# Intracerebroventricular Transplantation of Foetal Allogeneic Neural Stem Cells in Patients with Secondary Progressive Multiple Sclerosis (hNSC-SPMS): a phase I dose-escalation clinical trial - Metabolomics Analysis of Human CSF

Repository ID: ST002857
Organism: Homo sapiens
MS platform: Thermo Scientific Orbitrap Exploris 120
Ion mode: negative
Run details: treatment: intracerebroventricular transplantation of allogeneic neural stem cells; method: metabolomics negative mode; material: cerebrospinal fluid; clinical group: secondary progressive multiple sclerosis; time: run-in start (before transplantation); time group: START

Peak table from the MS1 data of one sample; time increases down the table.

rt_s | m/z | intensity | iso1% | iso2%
229 | 132.900 | 1.4e5 | - | -
229 | 290.903 | 1.2e5 | - | -
229 | 143.108 | 1.0e5 | - | -
229 | 292.900 | 8.2e4 | - | -
229 | 325.184 | 8.2e4 | - | -
229 | 196.885 | 8.1e4 | - | -
229 | 238.892 | 7.5e4 | - | -
229 | 282.948 | 6.8e4 | - | -
229 | 257.176 | 4.6e5 | - | -
229 | 157.123 | 4.3e5 | 11 | -
229 | 352.856 | 2.9e5 | 28 | 64
229 | 236.916 | 2.6e5 | - | -
229 | 316.890 | 1.1e5 | - | -
229 | 158.925 | 7.4e4 | - | -
229 | 162.893 | 1.3e5 | - | -
229 | 340.796 | 8.0e4 | - | -
229 | 239.871 | 7.8e4 | - | -
229 | 236.879 | 6.9e4 | - | -
230 | 171.139 | 4.2e5 | 10 | -
230 | 88.988 | 4.1e5 | - | -
230 | 237.871 | 1.4e5 | - | -
230 | 203.869 | 8.8e4 | - | -
230 | 242.873 | 8.3e4 | - | -
230 | 154.947 | 8.1e4 | - | -
230 | 255.197 | 7.2e4 | - | -
230 | 147.947 | 2.4e5 | - | -
230 | 234.872 | 1.4e5 | - | -
230 | 205.867 | 8.4e4 | - | -
230 | 130.931 | 3.9e5 | - | -
230 | 240.871 | 2.1e5 | - | -
230 | 132.929 | 1.9e5 | - | -
230 | 238.870 | 1.5e5 | - | -
230 | 271.228 | 1.2e5 | - | -
230 | 236.870 | 7.4e4 | - | -
231 | 185.155 | 1.2e5 | - | -
231 | 114.936 | 6.1e5 | - | -
231 | 80.917 | 4.6e5 | - | -
231 | 78.919 | 4.4e5 | - | -
231 | 116.934 | 2.9e5 | - | -
231 | 172.958 | 2.7e5 | - | -
231 | 328.984 | 6.9e4 | - | -
231 | 339.003 | 8.9e4 | - | -
231 | 176.895 | 7.9e4 | - | -
232 | 195.906 | 6.4e5 | 12 | -
232 | 94.981 | 3.6e5 | - | -
232 | 199.170 | 2.1e5 | 8 | -
232 | 106.041 | 7.8e4 | - | -
232 | 383.190 | 4.1e5 | 21 | -
232 | 329.270 | 1.2e5 | 27 | -
233 | 272.883 | 5.4e5 | - | -
233 | 365.267 | 7.7e4 | - | -
233 | 88.988 | 2.6e5 | - | -
233 | 118.927 | 1.8e5 | - | -
233 | 273.883 | 1.3e5 | - | -
233 | 379.252 | 9.6e4 | 28 | -
233 | 225.186 | 1.3e5 | - | -
233 | 213.186 | 1.2e5 | - | -
233 | 220.914 | 1.0e5 | - | -
233 | 192.911 | 2.2e5 | - | -
234 | 241.074 | 7.3e4 | - | -
234 | 595.495 | 7.2e4 | 53 | -
235 | 133.014 | 6.9e4 | - | -
235 | 314.082 | 1.2e5 | - | -
236 | 227.202 | 2.5e5 | 17 | -
237 | 149.010 | 2.6e5 | - | -
238 | 96.970 | 3.6e5 | - | -
239 | 167.038 | 1.6e5 | - | -
239 | 166.040 | 2.5e5 | - | -
239 | 191.020 | 2.5e5 | 8 | -
239 | 161.100 | 1.4e5 | - | -
240 | 294.831 | 9.4e4 | - | -
241 | 106.041 | 1.0e5 | - | -
241 | 216.854 | 2.8e5 | - | -
241 | 156.921 | 9.8e4 | - | -
242 | 78.959 | 9.5e4 | - | -
242 | 217.854 | 7.1e4 | - | -
242 | 314.082 | 1.0e5 | - | -
243 | 167.038 | 1.6e5 | - | -
243 | 256.846 | 1.4e5 | - | -
243 | 103.004 | 1.2e5 | - | -
244 | 167.038 | 1.3e5 | - | -
249 | 167.038 | 1.3e5 | - | -
250 | 222.937 | 7.0e4 | - | -
250 | 368.977 | 6.9e4 | - | -
250 | 246.981 | 2.3e5 | 6 | -
250 | 116.972 | 2.1e5 | - | -
250 | 270.942 | 1.1e5 | - | -
250 | 389.309 | 1.1e5 | - | -
250 | 176.984 | 8.7e4 | - | -
250 | 310.935 | 8.7e4 | - | -
250 | 162.960 | 8.1e4 | - | -
250 | 392.938 | 7.9e4 | - | -
250 | 328.984 | 7.4e4 | - | -
251 | 204.971 | 2.6e5 | - | -
251 | 181.009 | 2.0e5 | - | -
251 | 352.945 | 9.2e4 | - | -
251 | 286.974 | 1.3e5 | - | -
251 | 100.986 | 1.2e5 | - | -
253 | 149.010 | 1.7e5 | - | -
256 | 314.082 | 7.7e4 | - | -
256 | 106.041 | 1.8e5 | - | -
256 | 98.025 | 1.3e5 | - | -
257 | 97.041 | 8.0e4 | - | -
257 | 91.030 | 6.8e4 | - | -
258 | 166.040 | 1.6e5 | - | -
259 | 93.021 | 1.3e5 | - | -
261 | 96.970 | 1.9e5 | - | -
263 | 98.025 | 1.4e5 | - | -
264 | 109.041 | 9.9e4 | - | -
264 | 68.014 | 1.8e5 | - | -
264 | 96.970 | 1.8e5 | - | -
268 | 314.082 | 6.8e4 | - | -
270 | 98.025 | 1.6e5 | - | -
271 | 96.970 | 1.5e5 | - | -
271 | 93.021 | 1.3e5 | - | -
271 | 115.051 | 1.0e5 | - | -
273 | 162.893 | 1.4e5 | - | -
275 | 75.009 | 1.5e5 | - | -
277 | 162.893 | 1.3e5 | - | -
278 | 98.025 | 1.8e5 | - | -
279 | 96.970 | 1.6e5 | - | -
280 | 98.025 | 1.8e5 | 7 | -
281 | 162.893 | 1.4e5 | - | -
286 | 93.021 | 1.3e5 | - | -
287 | 96.970 | 1.4e5 | - | -
287 | 115.051 | 1.2e5 | - | -
288 | 98.025 | 2.0e5 | - | -
289 | 157.087 | 9.9e4 | 10 | -
290 | 93.021 | 1.3e5 | - | -
290 | 203.023 | 1.1e5 | - | -
294 | 93.021 | 1.3e5 | - | -
295 | 96.970 | 1.4e5 | - | -
297 | 93.021 | 1.1e5 | - | -
